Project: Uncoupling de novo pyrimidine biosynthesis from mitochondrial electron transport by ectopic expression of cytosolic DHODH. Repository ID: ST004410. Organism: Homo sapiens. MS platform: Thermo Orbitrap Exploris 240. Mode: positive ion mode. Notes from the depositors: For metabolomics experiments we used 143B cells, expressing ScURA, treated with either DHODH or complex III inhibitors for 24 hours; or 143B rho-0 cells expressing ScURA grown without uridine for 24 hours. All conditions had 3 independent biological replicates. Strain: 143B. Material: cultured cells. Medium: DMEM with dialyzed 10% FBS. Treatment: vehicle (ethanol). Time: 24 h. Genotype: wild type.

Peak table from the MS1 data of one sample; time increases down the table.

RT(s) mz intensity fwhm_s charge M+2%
206 166.056 7.7e4 4 - -
208 316.137 1.5e5 16 - -
208 184.118 9.4e4 19 - -
209 294.155 4.6e5 20 1 -
209 195.123 4.0e5 6 - -
209 166.118 1.0e5 7 - -
209 504.138 1.0e5 19 - -
209 148.076 8.1e4 11 - -
209 298.115 7.2e4 31 - -
209 432.280 7.0e4 59 - -
209 255.145 2.0e5 45 - -
209 213.095 1.3e5 15 - -
209 253.118 7.3e4 23 - -
210 166.079 2.9e5 9 - -
210 421.138 1.5e5 14 - -
210 397.111 1.2e5 12 - -
210 211.054 1.2e5 21 - -
210 244.064 8.1e4 17 - -
210 242.158 7.1e4 28 - -
211 237.087 1.2e6 13 1 -
211 190.107 1.0e6 32 - -
211 188.068 5.0e5 17 - -
211 259.069 4.9e5 13 1 -
211 332.170 2.0e5 15 - -
211 377.174 1.8e5 17 1 -
211 178.006 1.5e5 14 - -
211 118.065 1.0e5 11 - -
211 219.033 1.0e5 11 - -
211 91.054 8.6e4 8 - -
212 149.060 1.3e6 16 1 -
212 404.218 6.7e5 20 1 -
212 131.049 6.5e5 9 1 -
212 195.123 4.3e5 7 - -
212 361.075 1.8e5 15 - -
212 281.051 1.1e5 12 - -
212 552.164 1.1e5 10 - -
212 175.108 1.0e5 19 - -
212 284.101 1.0e5 20 - -
212 760.586 9.1e4 20 - -
212 459.285 8.5e4 18 - -
213 210.050 1.1e6 18 - -
213 121.078 9.7e4 9 - -
213 387.085 9.3e4 6 - -
213 330.009 9.3e4 6 - -
213 548.297 9.1e4 17 - -
213 209.092 8.3e4 13 - -
213 275.043 7.8e4 12 - -
213 335.279 7.1e4 77 - -
214 103.054 5.9e5 15 1 -
214 207.113 2.9e5 13 - -
214 107.049 2.9e5 12 - -
214 193.095 2.1e5 36 - -
214 353.147 1.2e5 8 - -
214 367.198 8.4e4 22 - -
214 684.203 8.3e4 27 1 -
214 204.042 8.2e4 17 - -
214 261.088 7.7e4 8 - -
215 168.093 8.6e5 14 1 -
215 168.090 7.4e5 15 1 -
215 167.083 6.2e5 15 1 -
215 190.086 5.2e5 15 1 -
215 166.092 4.3e5 11 - -
215 203.103 2.4e5 31 - -
215 262.119 2.1e5 20 - -
215 166.095 1.8e5 12 - -
215 166.098 1.6e5 4 - -
215 409.067 1.5e5 12 1 -
215 91.054 1.4e5 7 - -
215 226.927 1.1e5 10 - -
215 361.041 1.0e5 30 - -
215 478.255 9.7e4 11 - -
215 331.165 9.3e4 11 - -
215 77.039 7.4e4 15 - -
216 166.091 1.2e6 10 - -
216 226.925 1.0e5 23 - -
216 227.139 7.7e4 14 - -
217 114.055 2.2e5 35 - -
217 232.129 1.2e5 30 - -
217 254.111 1.2e5 30 - -
217 369.188 7.9e4 16 - -
218 131.049 5.5e5 6 - -
218 332.186 1.2e5 125 - -
218 186.076 1.0e5 16 - -
218 341.182 9.8e4 63 - -
218 166.101 8.6e4 14 - -
218 260.124 7.7e4 29 - -
218 166.071 7.2e4 10 - -
218 119.070 7.1e4 22 - -
219 166.073 1.4e5 13 - -
220 130.050 7.5e5 12 - -
220 362.086 1.8e5 32 - -
220 132.098 1.2e5 5 - -
220 371.193 9.3e4 37 - -
221 189.073 2.6e5 11 - -
221 239.106 1.7e5 21 - -
221 203.082 9.3e4 29 - -
221 341.122 9.1e4 26 - -
222 167.084 2.8e5 7 - -
224 319.055 1.3e5 25 - -
226 174.014 4.1e5 8 - -
226 258.991 1.3e5 19 - -
227 131.082 7.1e4 35 - -
228 195.123 3.8e5 12 - -
228 221.092 1.7e5 24 - -
229 117.102 7.4e4 27 - -
230 107.967 1.0e5 26 - -
233 88.076 8.9e5 12 - -
234 131.053 8.7e4 17 - -
235 174.014 5.7e5 8 - -
237 187.108 4.2e5 34 - -
237 161.092 1.9e5 23 - -
237 220.101 1.4e5 47 - -
238 174.014 6.2e5 4 - -
238 228.098 9.4e4 30 - -
239 87.093 7.0e4 11 - -
240 132.096 2.5e5 7 - -
240 476.063 8.2e4 41 - -
241 325.038 3.5e5 47 - -
241 217.118 2.0e5 41 - -
241 132.095 1.6e5 9 - -
241 132.080 1.1e5 6 - -
241 184.060 9.4e4 30 - -
241 202.071 7.5e4 30 - -
242 129.102 1.4e5 15 - -
242 112.051 9.3e4 20 - -
243 350.192 7.5e4 33 - -
244 132.098 1.0e6 12 1 5
244 174.014 6.9e5 9 - -
244 132.097 5.1e5 5 1 10
244 385.102 3.0e5 51 - -
244 444.271 1.0e5 55 - -
244 470.079 9.1e4 18 - -
245 130.159 7.9e5 6 - -
245 118.086 4.8e5 11 - -
246 132.094 1.8e5 20 - -
246 132.122 1.5e5 13 - -
246 396.332 9.5e4 148 - -
247 132.099 1.0e6 15 1 5
248 87.100 1.3e6 8 1 -
248 204.123 3.2e5 30 - -
248 318.300 7.9e4 38 - -
249 190.107 8.9e5 9 - -
249 195.123 4.0e5 5 - -
249 173.128 2.2e5 40 - -
249 270.145 1.3e5 66 - -
250 212.090 1.1e5 8 - -
250 87.094 1.0e5 23 - -
250 133.099 5.1e5 43 - -
250 319.116 2.6e5 4 - -
250 220.118 1.6e5 4 - -
250 270.075 1.6e5 4 - -
250 132.082 1.3e5 8 - -
250 450.211 9.4e4 5 - -
250 341.098 9.3e4 14 - -
250 520.333 7.6e4 31 - -
251 219.098 1.3e6 50 - -
251 118.086 7.3e5 7 - -
251 212.088 1.1e5 21 - -
251 103.087 1.0e5 6 - -
252 371.237 2.2e5 55 - -
252 69.070 1.3e5 14 - -
252 184.060 1.0e5 15 - -
252 226.926 9.3e4 20 - -
252 132.124 9.1e4 6 - -
253 241.080 8.4e5 46 1 -
253 209.092 7.0e5 21 - -
253 189.087 5.9e5 26 - -
253 162.076 3.2e5 21 - -
253 231.074 1.2e5 20 - -
254 130.050 1.2e6 8 - -
254 211.069 3.3e5 30 - -
254 212.102 8.5e4 12 - -
254 327.166 7.5e4 50 - -
255 84.044 1.3e5 53 - -
256 192.065 2.0e5 22 - -
256 210.095 8.5e4 15 - -
257 303.056 4.3e5 45 - -
258 132.081 1.0e5 23 - -
259 172.116 2.4e5 119 - -
259 536.126 1.0e5 33 - -
259 132.122 9.3e4 5 - -
259 454.081 7.8e4 33 - -
259 148.060 7.6e4 25 - -
260 191.103 1.2e5 30 - -
260 257.053 1.1e5 48 - -
260 213.123 8.9e4 78 - -
263 190.107 9.5e5 14 - -
263 184.064 7.2e4 25 - -
263 246.108 7.0e4 20 - -
265 118.086 1.3e6 27 1 -
265 127.073 8.6e4 17 - -
266 190.107 9.4e5 7 - -
266 212.088 8.9e4 8 - -
267 172.152 8.8e4 15 - -
268 172.060 1.2e5 54 - -
268 80.050 8.1e4 29 - -
268 185.048 7.5e4 19 - -
269 130.159 6.0e5 5 - -
270 104.053 5.8e5 10 - -
270 69.070 4.4e5 25 1 -
270 132.123 1.3e5 6 - -
271 370.234 1.0e6 57 - -
271 132.110 1.4e5 14 - -
271 132.083 1.0e5 9 - -
272 211.069 2.5e5 21 - -
272 117.139 1.8e5 16 - -
272 389.203 1.3e5 22 - -
272 514.313 1.3e5 51 - -
272 132.125 7.7e4 5 - -
273 176.066 2.0e5 17 - -
273 258.108 1.9e5 61 - -
273 132.081 1.2e5 11 - -
273 87.094 9.1e4 17 - -
273 227.064 8.1e4 31 - -
274 132.105 8.4e5 11 - -
274 343.190 8.0e4 28 - -
275 306.181 3.1e5 169 - -
275 150.054 1.5e5 11 - -
275 85.076 1.0e5 6 - -
276 189.087 5.8e5 15 1 -
276 212.089 8.6e4 18 - -
276 760.585 8.1e4 17 - -
276 132.099 6.1e5 10 - -
276 132.106 4.7e5 16 - -
276 132.109 1.5e5 25 - -
276 345.047 7.5e4 13 - -
277 190.107 1.1e6 11 - -
277 150.054 1.9e5 8 - -
277 86.098 1.4e5 15 - -
277 425.301 1.3e5 41 - -
277 172.040 1.1e5 13 - -
277 350.997 8.6e4 34 - -
278 291.070 1.7e5 18 - -
278 280.139 1.5e5 40 - -
278 193.095 1.4e5 31 - -
278 329.015 1.3e5 38 - -
278 280.090 1.2e5 27 - -
279 189.087 5.8e5 7 1 -
282 188.071 8.5e5 5 - -
282 148.043 5.2e5 4 - -
282 166.053 3.3e5 12 - -
282 132.099 3.1e5 7 - -
282 99.055 1.6e5 4 - -
283 194.022 4.6e5 11 1 -
283 61.011 7.9e4 10 - -
283 432.280 7.1e4 32 - -
284 188.035 1.4e5 17 - -
284 106.049 1.1e5 16 - -
285 189.087 5.2e5 13 - -
285 212.101 1.2e5 29 - -
285 221.113 1.0e5 32 - -
285 151.065 7.2e4 21 - -
286 151.058 3.2e5 20 - -
286 132.107 2.5e5 24 - -
286 361.146 1.1e5 20 - -
286 192.024 1.0e5 32 - -
286 380.301 7.1e4 12 - -
287 102.055 3.0e5 22 - -
287 319.140 2.6e5 54 - -
287 405.110 1.0e5 15 - -
288 150.054 3.3e5 10 - -
288 151.055 2.0e5 18 - -
288 150.064 1.3e5 11 - -
288 146.027 9.7e4 50 - -
288 407.160 8.7e4 19 - -
289 388.190 2.1e5 17 1 -
289 133.133 1.4e5 18 - -
290 150.065 7.9e4 21 - -
290 365.055 7.1e4 17 - -
290 102.037 7.1e4 17 - -
290 195.123 3.8e5 8 - -
291 139.050 3.1e5 47 - -
292 277.095 7.0e4 26 - -
293 173.092 3.4e5 16 - -
294 194.048 2.1e5 13 - -
295 205.090 1.3e5 19 - -
298 188.065 1.9e5 13 - -
298 205.104 1.4e5 9 - -
298 218.113 8.7e4 19 - -
298 251.054 7.7e4 48 - -
300 133.105 4.4e5 7 - -
301 249.061 8.8e5 24 1 -
301 431.169 2.9e5 18 1 -
301 460.149 2.1e5 22 - -
301 189.068 1.0e5 19 - -
301 207.101 9.1e4 20 - -
301 160.076 9.1e4 20 - -
302 160.095 1.9e5 19 - -
302 188.065 1.8e5 14 - -
302 205.107 7.2e4 15 - -
303 227.079 9.0e5 19 1 -
303 409.187 6.4e5 17 1 -
303 243.053 3.7e5 21 - -
303 188.066 2.5e5 12 - -
303 206.094 2.1e5 20 - -
303 132.081 1.1e5 20 - -
304 146.060 2.7e5 20 1 -
304 443.229 1.2e5 21 1 -
304 157.076 1.0e5 16 - -
304 426.187 9.9e4 18 - -
304 175.087 9.9e4 16 - -
304 310.140 7.6e4 49 - -
304 438.167 7.1e4 15 - -
304 250.051 7.6e5 86 - -
304 416.185 4.7e5 20 1 -
304 445.165 3.5e5 52 - -
304 221.092 3.2e5 11 - -
304 218.092 2.5e5 20 1 -
304 216.066 2.3e5 41 - -
304 170.060 2.1e5 19 1 -
304 219.076 1.1e5 15 - -
304 268.104 8.5e4 4 - -
304 324.059 8.3e4 38 - -
305 126.136 3.0e5 5 - -
305 194.048 2.9e5 37 - -
305 205.091 2.1e5 20 - -
305 85.076 1.4e5 4 - -
305 217.107 9.5e4 72 - -
305 475.133 9.2e4 20 1 -
306 205.102 2.4e5 7 - -
306 188.075 2.4e5 7 - -
306 130.065 1.3e5 20 - -
306 188.078 7.3e4 11 - -
307 222.097 1.9e5 36 - -
307 360.057 1.2e5 32 - -
307 260.053 9.1e4 40 - -
307 342.202 8.1e4 48 - -
307 265.035 7.3e4 17 - -
308 218.113 1.3e5 22 - -
308 239.103 1.1e5 47 - -
310 244.079 9.4e5 41 1 -
310 204.087 4.1e5 23 - -
310 220.133 9.5e4 103 - -
313 455.167 1.8e5 31 - -
314 338.075 1.6e5 33 1 -
315 186.076 1.7e5 35 - -
315 240.095 9.2e4 20 - -
316 112.051 1.5e5 23 - -
317 244.129 1.9e5 30 1 -
317 266.075 1.8e5 18 - -
317 244.093 2.2e5 17 1 -
317 104.072 8.0e4 4 - -
319 159.092 3.9e5 6 - -
319 147.076 1.0e5 30 - -
319 315.159 8.9e4 41 - -
321 80.131 1.1e6 7 - -
321 195.123 4.0e5 29 - -
321 203.103 2.1e5 32 - -
321 322.187 1.0e5 21 - -
321 270.106 7.3e4 32 - -
322 248.124 1.6e5 27 - -
323 86.060 3.7e5 73 - -
323 212.089 1.5e5 20 - -
324 127.140 3.7e5 8 - -
324 261.145 1.4e5 39 - -
325 190.108 1.0e6 5 - -
326 195.088 2.3e5 69 - -
326 257.124 1.8e5 47 - -
326 214.099 1.4e5 42 - -
327 190.107 1.1e6 5 - -
327 173.092 4.7e5 50 - -
327 227.114 3.4e5 62 1 -
327 196.080 1.4e5 42 - -
327 385.256 7.9e4 28 - -
328 118.083 4.6e5 7 - -
328 226.080 9.2e4 33 - -
329 72.082 5.5e5 4 - -
329 373.138 8.9e4 24 - -
329 72.083 8.8e4 5 - -
330 162.050 2.5e5 23 - -
330 203.139 2.5e5 19 1 -
330 215.094 1.0e5 5 - -
330 217.107 9.7e4 29 - -
330 244.118 7.9e4 23 - -
331 132.102 9.3e5 11 - -
331 356.218 9.1e5 22 1 -
331 118.089 6.4e5 12 - -
331 118.104 8.9e4 17 - -
331 166.107 8.6e4 39 - -
332 212.102 1.4e5 25 - -
332 226.926 9.2e4 7 - -
332 79.125 7.9e4 16 - -
332 301.111 7.1e4 17 - -
332 400.115 7.0e4 13 - -
332 107.967 7.0e4 23 - -
333 190.107 1.1e6 16 - -
333 319.055 1.1e5 27 - -
333 155.154 9.6e4 98 - -
333 177.087 9.0e4 54 - -
334 257.074 1.7e5 14 - -
334 378.133 1.4e5 10 - -
334 411.286 1.3e5 20 1 -
334 301.093 1.1e5 23 - -
334 159.113 1.1e5 19 - -
334 430.255 7.2e4 21 - -
335 119.083 2.8e5 18 - -
335 364.268 1.6e5 19 - -
335 212.090 1.6e5 9 - -
335 130.086 1.5e5 21 - -
335 500.297 1.0e5 23 - -
